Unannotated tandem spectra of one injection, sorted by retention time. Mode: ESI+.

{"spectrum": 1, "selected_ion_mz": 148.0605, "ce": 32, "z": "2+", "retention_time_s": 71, "peaks": [[68.998, 138], [70.001, 166], [84.045, 819], [87.008, 101], [88.011, 150], [102.055, 344], [112.011, 135], [112.113, 98], [130.022, 999], [130.050, 309]]}

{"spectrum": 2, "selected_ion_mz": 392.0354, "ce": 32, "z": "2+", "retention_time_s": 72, "peaks": [[87.945, 147], [143.971, 182], [149.023, 208], [159.965, 258], [169.035, 338], [171.966, 101], [180.000, 302], [189.005, 249], [212.008, 999], [212.511, 103]]}

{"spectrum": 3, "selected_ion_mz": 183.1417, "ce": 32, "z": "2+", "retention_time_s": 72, "peaks": [[69.034, 999], [84.081, 495], [85.028, 367], [98.096, 529], [111.044, 350], [112.112, 704], [116.966, 582], [129.139, 468], [152.009, 559], [156.998, 353]]}

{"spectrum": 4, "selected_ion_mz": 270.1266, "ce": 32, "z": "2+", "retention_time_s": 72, "peaks": [[84.081, 113], [91.054, 94], [110.071, 127], [119.049, 160], [129.102, 341], [136.076, 999], [198.124, 79], [226.118, 134], [244.129, 163], [376.181, 195]]}

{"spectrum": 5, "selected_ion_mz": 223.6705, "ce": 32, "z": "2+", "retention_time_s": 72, "peaks": [[112.112, 54], [118.086, 43], [191.002, 37], [207.033, 999], [208.033, 204], [209.012, 316], [210.012, 92], [226.044, 976], [227.022, 362], [228.022, 58]]}

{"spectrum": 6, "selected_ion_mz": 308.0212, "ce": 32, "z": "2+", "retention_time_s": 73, "peaks": [[129.019, 175], [135.002, 156], [144.008, 120], [147.992, 204], [156.994, 163], [167.010, 129], [180.000, 802], [181.998, 162], [189.005, 590], [212.008, 999]]}

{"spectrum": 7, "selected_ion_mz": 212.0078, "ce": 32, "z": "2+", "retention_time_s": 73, "peaks": [[92.992, 192], [101.997, 239], [125.001, 401], [134.005, 435], [135.002, 492], [144.008, 389], [147.992, 657], [156.997, 826], [158.995, 275], [180.000, 999]]}

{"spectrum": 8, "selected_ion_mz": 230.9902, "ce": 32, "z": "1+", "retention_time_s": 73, "peaks": [[70.065, 448], [84.045, 685], [116.070, 832], [171.078, 404], [196.059, 637], [197.064, 731], [215.140, 363], [230.990, 999]]}

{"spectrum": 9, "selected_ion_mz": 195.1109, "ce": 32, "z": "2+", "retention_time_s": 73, "peaks": [[70.065, 84], [72.081, 115], [88.039, 182], [99.092, 84], [116.071, 101], [127.087, 249], [152.071, 315], [175.119, 999], [187.108, 112], [274.187, 120]]}

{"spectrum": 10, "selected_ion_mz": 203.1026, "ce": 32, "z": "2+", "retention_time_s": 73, "peaks": [[84.045, 784], [84.081, 303], [112.112, 603], [129.139, 999], [130.050, 316], [130.086, 230], [147.113, 235], [163.073, 153], [171.587, 341], [213.124, 143]]}

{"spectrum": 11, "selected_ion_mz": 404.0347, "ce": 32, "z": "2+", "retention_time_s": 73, "peaks": [[129.018, 85], [135.003, 63], [144.008, 71], [156.994, 97], [175.024, 62], [180.000, 320], [181.997, 62], [189.005, 255], [212.008, 999], [212.510, 105]]}

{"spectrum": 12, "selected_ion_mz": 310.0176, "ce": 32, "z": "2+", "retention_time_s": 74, "peaks": [[72.081, 415], [118.086, 983], [129.018, 255], [136.002, 200], [158.994, 237], [181.502, 204], [181.996, 788], [191.002, 528], [213.510, 287], [214.004, 999]]}

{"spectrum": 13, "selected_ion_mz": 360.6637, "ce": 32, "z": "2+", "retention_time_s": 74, "peaks": [[169.036, 999]]}

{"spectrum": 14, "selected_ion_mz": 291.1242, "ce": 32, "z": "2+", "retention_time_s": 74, "peaks": [[129.018, 999], [139.003, 349], [147.029, 667], [157.014, 448], [165.100, 122], [175.024, 683], [175.119, 446], [177.593, 139], [187.108, 145], [195.111, 185]]}

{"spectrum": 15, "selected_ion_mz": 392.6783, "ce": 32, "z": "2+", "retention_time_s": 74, "peaks": [[60.045, 393], [84.045, 614], [84.081, 419], [87.945, 560], [88.952, 438], [110.072, 672], [129.102, 495], [143.971, 593], [159.966, 999], [212.005, 480]]}

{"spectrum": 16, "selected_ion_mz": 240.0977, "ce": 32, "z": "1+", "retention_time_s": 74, "peaks": [[84.044, 999], [129.066, 308], [129.102, 50], [130.050, 168], [132.121, 102], [152.039, 38], [167.082, 56], [195.075, 162], [223.071, 501]]}

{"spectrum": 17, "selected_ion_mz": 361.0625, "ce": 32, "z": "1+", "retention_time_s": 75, "peaks": [[84.081, 50], [88.040, 33], [110.071, 66], [124.991, 49], [129.102, 35], [143.003, 38], [168.982, 55], [169.036, 999], [186.991, 102], [205.002, 47]]}

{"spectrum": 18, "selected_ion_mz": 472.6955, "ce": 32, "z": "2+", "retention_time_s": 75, "peaks": [[70.066, 78], [159.076, 82], [175.119, 114], [280.090, 519], [408.702, 279], [409.201, 102], [414.701, 126], [415.198, 79], [423.707, 999], [424.207, 278]]}

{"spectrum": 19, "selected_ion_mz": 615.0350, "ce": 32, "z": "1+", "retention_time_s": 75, "peaks": [[98.976, 243], [124.991, 827], [143.002, 576], [186.992, 544], [205.002, 542], [248.992, 756], [267.002, 266], [317.017, 263], [404.998, 808], [423.009, 999]]}

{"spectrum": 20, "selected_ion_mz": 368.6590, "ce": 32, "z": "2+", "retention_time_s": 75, "peaks": [[60.045, 999], [105.066, 250], [175.119, 407], [203.067, 265], [304.166, 416], [307.626, 186], [359.655, 182], [368.657, 251], [433.205, 445], [534.252, 303]]}

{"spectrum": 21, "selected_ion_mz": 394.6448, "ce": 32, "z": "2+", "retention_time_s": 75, "peaks": [[89.940, 722], [105.935, 387], [131.951, 598], [132.958, 425], [143.950, 495], [145.966, 897], [161.961, 999], [173.961, 531], [187.940, 771], [345.657, 477]]}

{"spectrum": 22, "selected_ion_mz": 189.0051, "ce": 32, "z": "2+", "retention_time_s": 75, "peaks": [[89.007, 134], [101.997, 283], [111.005, 228], [118.075, 175], [125.001, 125], [134.005, 214], [139.003, 999], [147.992, 336], [157.013, 221], [158.996, 160]]}

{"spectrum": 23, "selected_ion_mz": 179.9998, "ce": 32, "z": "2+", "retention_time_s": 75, "peaks": [[89.007, 138], [92.992, 253], [101.997, 999], [111.002, 549], [125.001, 200], [134.005, 225], [147.992, 149], [158.997, 147], [184.976, 212], [202.986, 185]]}

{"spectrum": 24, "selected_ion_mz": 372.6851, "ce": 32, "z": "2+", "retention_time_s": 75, "peaks": [[84.044, 204], [84.081, 184], [88.039, 65], [129.102, 144], [130.086, 54], [181.061, 86], [259.656, 60], [363.679, 62], [372.686, 999], [404.261, 62]]}

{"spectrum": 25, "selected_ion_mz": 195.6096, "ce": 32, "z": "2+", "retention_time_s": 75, "peaks": [[72.081, 128], [88.039, 165], [99.092, 89], [116.070, 99], [127.087, 279], [152.071, 337], [175.119, 999], [176.122, 100], [187.108, 106], [274.186, 123]]}

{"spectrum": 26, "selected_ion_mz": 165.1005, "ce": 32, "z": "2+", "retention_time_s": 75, "peaks": [[72.937, 100], [74.953, 98], [90.948, 164], [99.092, 106], [104.963, 264], [118.943, 219], [129.018, 999], [132.959, 106], [136.953, 99], [175.119, 125]]}

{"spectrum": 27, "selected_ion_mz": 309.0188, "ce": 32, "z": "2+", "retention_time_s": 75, "peaks": [[129.019, 272], [147.992, 205], [157.499, 233], [180.000, 519], [180.501, 829], [189.005, 418], [189.507, 609], [212.008, 595], [212.510, 999], [213.009, 365]]}

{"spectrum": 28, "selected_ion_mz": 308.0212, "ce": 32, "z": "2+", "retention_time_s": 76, "peaks": [[129.019, 142], [135.003, 123], [144.008, 121], [147.993, 141], [156.995, 183], [167.009, 128], [180.000, 729], [181.998, 184], [189.005, 554], [212.008, 999]]}

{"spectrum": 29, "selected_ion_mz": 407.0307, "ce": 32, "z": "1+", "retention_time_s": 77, "peaks": [[127.024, 36], [148.061, 39], [195.050, 37], [215.016, 999]]}

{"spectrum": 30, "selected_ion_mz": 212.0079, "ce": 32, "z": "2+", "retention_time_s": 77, "peaks": [[101.997, 209], [125.000, 338], [134.005, 517], [135.002, 467], [144.007, 418], [147.992, 591], [156.997, 811], [158.995, 303], [180.000, 999], [189.005, 160]]}

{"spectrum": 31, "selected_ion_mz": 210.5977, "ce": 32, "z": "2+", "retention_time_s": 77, "peaks": [[56.050, 297], [74.060, 520], [84.045, 169], [110.071, 490], [129.018, 202], [136.076, 110], [156.077, 999], [175.025, 137], [301.129, 164], [319.139, 229]]}

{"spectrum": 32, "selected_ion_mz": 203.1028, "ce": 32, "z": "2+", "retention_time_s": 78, "peaks": [[84.045, 276], [84.081, 122], [85.029, 251], [112.112, 514], [129.139, 999], [130.050, 101], [130.086, 91], [132.958, 53], [147.113, 73], [171.587, 97]]}

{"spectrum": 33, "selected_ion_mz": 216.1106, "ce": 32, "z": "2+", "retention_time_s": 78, "peaks": [[82.065, 362], [84.044, 741], [84.081, 814], [110.060, 999], [128.070, 563], [129.103, 277], [130.086, 448], [147.112, 168], [258.144, 344], [284.164, 247]]}

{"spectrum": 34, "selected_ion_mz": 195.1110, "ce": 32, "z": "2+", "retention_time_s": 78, "peaks": [[84.045, 675], [84.080, 323], [86.097, 472], [125.072, 952], [128.986, 711], [129.019, 395], [131.022, 400], [153.066, 333], [166.964, 258], [175.119, 999]]}

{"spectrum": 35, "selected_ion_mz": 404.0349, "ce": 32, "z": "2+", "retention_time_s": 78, "peaks": [[65.809, 319], [68.699, 292], [84.081, 507], [110.071, 746], [139.566, 274], [156.078, 574], [179.999, 452], [212.007, 999]]}

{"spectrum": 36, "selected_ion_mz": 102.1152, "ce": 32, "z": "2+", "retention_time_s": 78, "peaks": [[56.050, 226], [57.058, 185], [58.065, 371], [60.045, 426], [71.073, 926], [72.081, 434], [84.960, 999], [85.028, 433], [85.089, 370], [112.112, 374]]}

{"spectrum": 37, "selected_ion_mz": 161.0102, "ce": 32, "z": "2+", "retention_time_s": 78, "peaks": [[83.007, 201], [84.960, 999], [101.997, 314], [111.002, 218], [113.024, 324], [124.990, 250], [133.018, 229], [143.002, 454], [146.995, 328], [161.011, 763]]}

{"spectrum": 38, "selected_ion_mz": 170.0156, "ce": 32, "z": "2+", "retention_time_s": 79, "peaks": [[134.060, 125], [152.071, 999]]}

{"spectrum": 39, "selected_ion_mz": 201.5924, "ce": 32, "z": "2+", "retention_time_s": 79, "peaks": [[56.050, 340], [58.065, 312], [84.045, 370], [110.072, 509], [128.071, 999], [156.076, 624], [156.103, 540], [165.066, 328], [183.077, 362], [219.967, 322]]}

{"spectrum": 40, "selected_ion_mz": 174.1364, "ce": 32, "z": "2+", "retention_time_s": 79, "peaks": [[68.997, 185], [84.960, 259], [100.991, 271], [111.008, 387], [128.107, 825], [129.018, 938], [139.003, 999], [157.013, 215], [160.014, 261], [165.007, 228]]}

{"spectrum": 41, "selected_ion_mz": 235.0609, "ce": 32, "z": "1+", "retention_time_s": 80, "peaks": [[217.050, 36], [235.061, 999]]}

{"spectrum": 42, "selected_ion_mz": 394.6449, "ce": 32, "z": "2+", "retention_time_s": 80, "peaks": [[60.045, 567], [161.961, 424], [183.913, 330], [235.980, 438], [265.002, 371], [265.992, 401], [266.999, 358], [284.000, 576], [345.656, 999], [346.157, 278]]}

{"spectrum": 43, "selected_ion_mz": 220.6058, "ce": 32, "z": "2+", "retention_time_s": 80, "peaks": [[83.060, 44], [110.072, 999], [112.112, 46], [156.077, 290], [197.603, 202], [198.104, 46], [220.606, 145], [257.140, 95], [285.134, 64], [303.145, 69]]}

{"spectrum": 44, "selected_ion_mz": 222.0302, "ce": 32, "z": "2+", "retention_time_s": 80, "peaks": [[112.112, 102], [117.012, 123], [126.017, 999], [126.518, 79], [130.050, 84], [135.022, 812], [135.522, 76], [138.055, 134], [181.017, 204], [190.022, 177]]}

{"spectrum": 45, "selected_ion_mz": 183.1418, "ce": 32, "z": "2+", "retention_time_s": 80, "peaks": [[69.034, 904], [83.049, 329], [84.080, 585], [98.097, 510], [112.112, 861], [126.608, 394], [129.055, 376], [129.139, 771], [168.925, 368], [174.972, 999]]}

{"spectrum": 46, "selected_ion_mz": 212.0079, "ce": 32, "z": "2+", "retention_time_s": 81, "peaks": [[70.065, 59], [84.081, 56], [135.011, 111], [159.047, 808], [166.087, 67], [174.973, 225], [177.058, 999], [194.118, 39], [195.076, 312], [203.939, 42]]}

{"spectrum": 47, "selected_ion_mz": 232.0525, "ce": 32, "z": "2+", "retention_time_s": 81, "peaks": [[126.017, 242], [134.977, 264], [135.013, 220], [159.047, 787], [177.058, 240], [184.013, 228], [196.031, 229], [205.037, 975], [214.042, 999], [251.026, 469]]}

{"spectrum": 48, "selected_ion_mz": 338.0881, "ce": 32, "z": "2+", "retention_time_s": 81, "peaks": [[159.047, 259], [205.037, 390], [214.042, 900], [214.543, 181], [223.047, 999], [223.548, 197], [232.053, 518], [233.015, 156], [251.026, 155], [264.061, 156]]}

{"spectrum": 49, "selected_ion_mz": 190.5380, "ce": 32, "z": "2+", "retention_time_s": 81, "peaks": [[84.045, 275], [126.016, 101], [130.050, 560], [131.016, 120], [158.983, 69], [159.047, 999], [177.058, 140], [215.005, 84], [233.016, 263], [251.026, 306]]}

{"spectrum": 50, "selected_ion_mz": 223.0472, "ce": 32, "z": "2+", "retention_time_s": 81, "peaks": [[134.977, 73], [159.047, 141], [184.013, 65], [205.037, 222], [207.033, 245], [214.042, 160], [225.043, 999], [227.022, 78], [233.015, 98], [251.026, 86]]}

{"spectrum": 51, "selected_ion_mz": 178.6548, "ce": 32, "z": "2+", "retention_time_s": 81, "peaks": [[78.985, 207], [79.984, 158], [80.981, 115], [96.995, 145], [97.995, 117], [135.011, 130], [136.012, 320], [137.008, 169], [160.049, 999], [161.045, 410]]}

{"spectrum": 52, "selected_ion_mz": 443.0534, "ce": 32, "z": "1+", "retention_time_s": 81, "peaks": [[215.005, 159], [233.015, 506], [248.988, 168], [251.026, 999], [266.998, 190], [269.036, 257], [294.975, 111], [351.000, 154], [407.028, 793], [425.036, 501]]}

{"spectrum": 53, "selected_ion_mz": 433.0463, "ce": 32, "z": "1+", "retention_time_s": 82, "peaks": [[254.910, 336], [292.925, 119], [298.952, 114], [316.963, 350], [334.973, 235], [359.009, 994], [372.989, 195], [397.023, 279], [415.035, 999], [433.045, 663]]}

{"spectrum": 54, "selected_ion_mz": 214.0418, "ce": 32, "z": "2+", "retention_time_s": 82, "peaks": [[134.977, 446], [135.012, 274], [143.982, 626], [159.047, 343], [175.972, 573], [184.013, 364], [196.031, 324], [205.037, 999], [214.042, 432], [251.026, 360]]}

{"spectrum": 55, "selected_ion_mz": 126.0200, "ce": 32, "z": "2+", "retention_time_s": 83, "peaks": [[80.049, 240], [84.044, 685], [98.060, 208], [104.993, 861], [108.044, 584], [109.041, 333], [113.998, 999], [126.022, 277], [152.952, 246], [170.963, 216]]}

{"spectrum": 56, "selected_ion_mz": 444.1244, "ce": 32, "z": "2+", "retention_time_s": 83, "peaks": [[205.037, 214], [214.042, 534], [223.047, 724], [232.053, 886], [233.015, 176], [251.026, 316], [252.028, 314], [370.005, 190], [408.029, 857], [426.034, 999]]}

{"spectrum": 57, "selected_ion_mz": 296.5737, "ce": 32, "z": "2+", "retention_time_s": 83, "peaks": [[214.042, 81], [215.005, 79], [223.047, 76], [233.015, 317], [251.026, 717], [265.020, 73], [269.036, 173], [281.051, 246], [283.031, 138], [299.062, 999]]}

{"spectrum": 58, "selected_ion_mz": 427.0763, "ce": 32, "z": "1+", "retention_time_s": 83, "peaks": [[233.015, 133], [235.049, 99], [251.026, 173], [253.060, 87], [260.993, 67], [279.003, 138], [317.020, 70], [335.031, 114], [391.055, 766], [409.064, 999]]}

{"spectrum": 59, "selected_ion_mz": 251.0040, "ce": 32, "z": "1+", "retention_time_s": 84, "peaks": [[156.962, 66], [158.979, 432], [174.973, 106], [176.989, 403], [195.002, 71], [212.988, 172], [215.005, 254], [220.993, 74], [233.016, 999], [239.004, 96]]}

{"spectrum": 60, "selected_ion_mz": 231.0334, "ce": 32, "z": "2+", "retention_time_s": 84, "peaks": [[159.047, 999], [160.050, 300], [177.057, 659], [178.059, 417], [202.983, 354], [205.037, 364], [214.042, 503], [248.990, 464], [251.026, 337], [267.000, 357]]}

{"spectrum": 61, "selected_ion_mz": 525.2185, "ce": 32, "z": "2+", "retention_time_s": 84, "peaks": [[84.081, 173], [110.072, 350], [129.102, 192], [159.077, 210], [195.088, 153], [276.154, 96], [429.694, 90], [494.218, 101], [503.223, 999], [503.725, 437]]}

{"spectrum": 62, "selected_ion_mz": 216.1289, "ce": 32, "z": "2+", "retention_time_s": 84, "peaks": [[70.065, 71], [74.060, 220], [98.594, 41], [116.071, 999], [156.149, 35], [170.029, 92], [199.108, 87]]}

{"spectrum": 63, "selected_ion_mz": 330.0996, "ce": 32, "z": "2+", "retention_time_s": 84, "peaks": [[72.081, 343], [118.086, 999], [159.048, 243], [177.057, 326], [214.042, 149], [214.542, 188], [223.047, 213], [223.549, 387], [224.049, 162], [237.038, 142]]}

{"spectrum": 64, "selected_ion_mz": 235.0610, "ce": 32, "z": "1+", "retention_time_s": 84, "peaks": [[217.051, 40], [235.061, 999]]}

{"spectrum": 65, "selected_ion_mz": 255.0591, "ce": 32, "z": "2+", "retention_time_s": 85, "peaks": [[84.044, 285], [123.068, 63], [130.050, 999], [174.975, 77], [190.539, 73], [233.015, 300], [237.044, 115], [251.026, 679], [252.028, 69], [269.037, 168]]}

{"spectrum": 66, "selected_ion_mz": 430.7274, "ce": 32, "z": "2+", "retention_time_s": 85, "peaks": [[84.081, 501], [129.102, 999], [141.066, 156], [204.135, 169], [240.136, 153], [357.013, 155], [395.084, 198], [412.113, 250], [413.039, 153], [430.728, 928]]}

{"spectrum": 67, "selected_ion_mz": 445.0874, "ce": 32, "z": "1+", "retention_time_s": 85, "peaks": [[223.046, 64], [233.014, 197], [235.014, 116], [251.027, 336], [253.024, 317], [279.003, 97], [335.033, 105], [391.056, 678], [409.059, 999], [427.038, 231]]}

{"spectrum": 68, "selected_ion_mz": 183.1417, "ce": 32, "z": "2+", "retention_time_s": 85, "peaks": [[69.034, 102], [84.055, 35], [84.081, 52], [98.096, 52], [112.112, 82], [129.054, 46], [129.139, 54], [155.057, 999], [168.925, 52], [174.973, 113]]}

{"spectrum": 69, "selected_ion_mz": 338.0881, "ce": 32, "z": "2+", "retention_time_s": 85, "peaks": [[159.047, 252], [205.037, 390], [214.042, 892], [214.543, 155], [223.047, 999], [223.550, 164], [232.053, 493], [233.016, 171], [251.025, 108], [264.063, 129]]}

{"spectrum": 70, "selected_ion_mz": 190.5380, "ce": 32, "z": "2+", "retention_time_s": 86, "peaks": [[84.045, 560], [126.017, 190], [130.050, 999], [135.023, 124], [144.102, 309], [158.980, 130], [159.047, 764], [215.005, 139], [233.015, 512], [251.026, 472]]}

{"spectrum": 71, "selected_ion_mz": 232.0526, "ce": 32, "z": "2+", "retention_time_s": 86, "peaks": [[134.976, 250], [140.002, 231], [159.048, 754], [167.997, 551], [177.058, 254], [184.013, 247], [186.006, 397], [205.037, 906], [214.042, 999], [251.025, 475]]}

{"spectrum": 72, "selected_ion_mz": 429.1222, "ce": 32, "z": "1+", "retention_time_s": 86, "peaks": [[217.049, 11], [217.119, 9], [235.060, 12], [251.027, 5], [255.014, 15], [375.088, 6], [393.104, 42], [411.113, 150], [429.122, 999]]}

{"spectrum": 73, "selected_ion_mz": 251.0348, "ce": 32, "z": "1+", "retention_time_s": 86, "peaks": [[72.081, 31], [158.979, 393], [176.989, 424], [195.001, 125], [215.005, 237], [233.015, 999]]}

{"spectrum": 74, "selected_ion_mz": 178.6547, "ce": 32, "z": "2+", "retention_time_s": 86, "peaks": [[78.985, 207], [79.984, 173], [96.996, 142], [112.112, 164], [135.010, 125], [136.012, 321], [137.008, 156], [144.102, 203], [160.049, 999], [161.045, 386]]}

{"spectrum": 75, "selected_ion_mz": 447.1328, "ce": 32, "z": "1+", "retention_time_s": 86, "peaks": [[230.947, 36], [235.061, 999], [237.011, 41], [255.021, 98], [273.006, 175], [393.053, 39], [411.033, 67], [429.032, 34]]}

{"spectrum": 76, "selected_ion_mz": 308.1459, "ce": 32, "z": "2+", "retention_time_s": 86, "peaks": [[70.065, 609], [116.071, 369], [130.050, 693], [137.008, 184], [159.047, 258], [160.049, 175], [161.045, 999], [177.058, 178], [179.056, 804], [289.991, 412]]}

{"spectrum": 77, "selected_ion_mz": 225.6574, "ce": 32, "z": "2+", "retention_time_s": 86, "peaks": [[84.081, 186], [85.076, 245], [112.112, 766], [129.139, 320], [207.032, 498], [209.032, 409], [211.006, 209], [228.042, 999], [229.006, 954], [238.107, 803]]}

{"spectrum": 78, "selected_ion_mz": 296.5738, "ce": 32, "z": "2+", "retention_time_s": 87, "peaks": [[73.047, 38], [215.004, 53], [233.015, 166], [251.026, 326], [265.021, 101], [267.000, 40], [269.036, 82], [281.051, 321], [283.031, 126], [299.062, 999]]}

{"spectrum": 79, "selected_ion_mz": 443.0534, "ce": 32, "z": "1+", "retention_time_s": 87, "peaks": [[215.005, 105], [226.952, 140], [233.016, 422], [244.963, 115], [251.027, 999], [268.999, 248], [269.046, 122], [287.008, 85], [407.028, 175], [425.039, 164]]}

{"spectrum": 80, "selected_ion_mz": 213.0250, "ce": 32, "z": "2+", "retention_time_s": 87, "peaks": [[95.013, 112], [104.993, 84], [112.112, 123], [113.999, 155], [117.011, 155], [126.017, 999], [126.518, 97], [129.139, 193], [135.022, 868], [174.972, 140]]}

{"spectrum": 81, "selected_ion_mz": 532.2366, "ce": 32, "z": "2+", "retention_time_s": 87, "peaks": [[84.044, 881], [84.081, 523], [101.071, 460], [106.050, 614], [129.103, 717], [141.066, 846], [159.076, 993], [187.071, 999], [217.082, 546], [424.201, 441]]}

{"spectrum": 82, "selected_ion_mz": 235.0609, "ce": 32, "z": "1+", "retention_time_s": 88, "peaks": [[58.762, 12], [115.933, 10], [217.049, 38], [235.061, 999]]}

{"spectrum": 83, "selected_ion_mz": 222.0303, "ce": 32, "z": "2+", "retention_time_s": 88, "peaks": [[113.999, 91], [117.011, 121], [126.017, 999], [126.055, 92], [135.022, 756], [135.523, 89], [138.055, 166], [181.017, 190], [190.022, 173], [225.043, 144]]}

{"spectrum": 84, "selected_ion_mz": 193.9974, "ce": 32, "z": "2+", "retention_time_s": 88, "peaks": [[106.989, 125], [111.008, 124], [115.995, 999], [125.000, 713], [135.043, 119], [139.003, 346], [149.000, 271], [186.991, 153], [212.970, 209], [230.982, 195]]}

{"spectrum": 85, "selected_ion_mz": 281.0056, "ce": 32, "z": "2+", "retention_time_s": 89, "peaks": [[139.003, 136], [157.014, 129], [184.992, 59], [186.993, 97], [263.132, 60], [265.020, 72], [266.998, 64], [274.821, 46], [283.031, 173], [299.062, 999]]}

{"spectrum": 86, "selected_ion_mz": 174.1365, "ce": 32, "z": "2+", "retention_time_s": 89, "peaks": [[68.997, 34], [84.960, 54], [100.991, 50], [111.008, 238], [112.112, 46], [129.019, 46], [139.003, 999], [157.013, 310], [160.014, 77], [165.007, 44]]}

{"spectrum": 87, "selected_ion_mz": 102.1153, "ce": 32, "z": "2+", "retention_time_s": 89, "peaks": [[56.050, 172], [57.058, 134], [58.065, 227], [60.045, 288], [71.073, 568], [72.081, 280], [84.960, 999], [85.029, 299], [85.089, 296], [112.112, 219]]}

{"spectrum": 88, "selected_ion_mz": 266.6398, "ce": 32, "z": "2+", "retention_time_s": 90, "peaks": [[72.081, 551], [84.045, 121], [102.055, 111], [168.925, 139], [174.059, 181], [192.961, 132], [194.941, 129], [239.151, 188], [248.988, 999], [433.204, 253]]}

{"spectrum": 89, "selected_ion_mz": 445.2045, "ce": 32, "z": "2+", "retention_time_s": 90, "peaks": [[84.081, 255], [88.039, 514], [133.061, 999], [204.133, 305], [227.065, 291], [244.092, 456], [388.222, 437], [427.690, 264], [445.202, 271], [646.316, 726]]}

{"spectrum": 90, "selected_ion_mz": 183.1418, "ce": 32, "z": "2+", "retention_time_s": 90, "peaks": [[69.034, 999], [84.081, 387], [85.028, 398], [98.097, 456], [111.044, 382], [112.112, 817], [118.943, 298], [129.055, 419], [129.139, 610], [136.076, 448]]}

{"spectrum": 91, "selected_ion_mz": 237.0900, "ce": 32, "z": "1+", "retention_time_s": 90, "peaks": [[73.046, 201], [132.987, 999], [143.001, 229], [159.047, 647], [174.973, 539], [177.057, 506], [212.991, 358], [218.985, 221], [222.973, 222], [223.064, 914]]}

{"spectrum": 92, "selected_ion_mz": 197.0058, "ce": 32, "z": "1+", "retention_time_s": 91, "peaks": [[76.237, 157], [114.599, 126], [142.895, 139], [197.008, 999]]}

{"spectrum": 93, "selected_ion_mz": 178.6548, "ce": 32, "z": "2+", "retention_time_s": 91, "peaks": [[85.076, 313], [98.096, 570], [112.112, 999], [129.139, 332], [136.012, 289], [144.102, 986], [159.947, 338], [160.049, 949], [161.013, 346], [161.047, 360]]}

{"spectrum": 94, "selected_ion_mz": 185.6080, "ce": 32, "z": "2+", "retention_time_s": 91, "peaks": [[56.050, 141], [74.060, 243], [84.045, 339], [110.072, 177], [115.995, 171], [126.055, 999], [138.055, 473], [144.065, 335], [156.077, 550], [168.065, 159]]}

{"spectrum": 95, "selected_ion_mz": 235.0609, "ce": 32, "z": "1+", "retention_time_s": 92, "peaks": [[76.959, 5], [194.130, 6], [217.052, 32], [235.061, 999]]}

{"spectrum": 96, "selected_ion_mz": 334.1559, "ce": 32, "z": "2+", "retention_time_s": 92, "peaks": [[84.044, 50], [84.081, 56], [91.054, 84], [119.049, 113], [129.103, 119], [136.076, 999], [137.080, 63], [244.139, 54], [261.115, 68], [504.241, 141]]}

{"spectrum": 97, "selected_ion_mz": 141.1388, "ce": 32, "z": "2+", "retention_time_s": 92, "peaks": [[84.081, 686], [103.089, 815], [104.096, 699], [110.097, 999], [112.113, 462], [113.010, 512], [116.966, 552], [128.046, 900], [130.982, 824], [132.626, 890]]}

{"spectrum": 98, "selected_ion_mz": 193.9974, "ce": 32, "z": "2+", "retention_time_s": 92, "peaks": [[111.007, 139], [115.994, 999], [125.000, 643], [135.044, 283], [139.003, 399], [149.000, 228], [158.007, 125], [176.071, 158], [212.971, 178], [230.980, 198]]}

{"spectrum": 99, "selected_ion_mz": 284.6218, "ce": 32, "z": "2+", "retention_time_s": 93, "peaks": [[110.073, 444], [137.080, 155], [156.077, 184], [239.958, 165], [266.996, 151], [268.978, 389], [269.970, 999], [270.974, 250], [287.008, 482], [302.063, 274]]}

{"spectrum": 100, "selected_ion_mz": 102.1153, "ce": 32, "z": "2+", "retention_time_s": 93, "peaks": [[56.050, 146], [58.066, 191], [60.045, 266], [71.073, 430], [72.081, 226], [84.960, 999], [85.029, 306], [85.089, 207], [87.068, 118], [112.112, 177]]}

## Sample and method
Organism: Homo sapiens
Mass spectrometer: Thermo Q Exactive HF-X Orbitrap
Preparation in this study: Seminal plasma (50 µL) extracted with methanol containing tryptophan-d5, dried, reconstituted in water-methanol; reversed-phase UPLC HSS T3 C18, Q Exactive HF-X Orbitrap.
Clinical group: low semen quality
Material: seminal plasma
Birth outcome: Not-live birth
Sample: chromatography: Reversed phase; Acquity UPLC HSS T3 C18 (100 x 2.1mm, 1.8um)
Dataset: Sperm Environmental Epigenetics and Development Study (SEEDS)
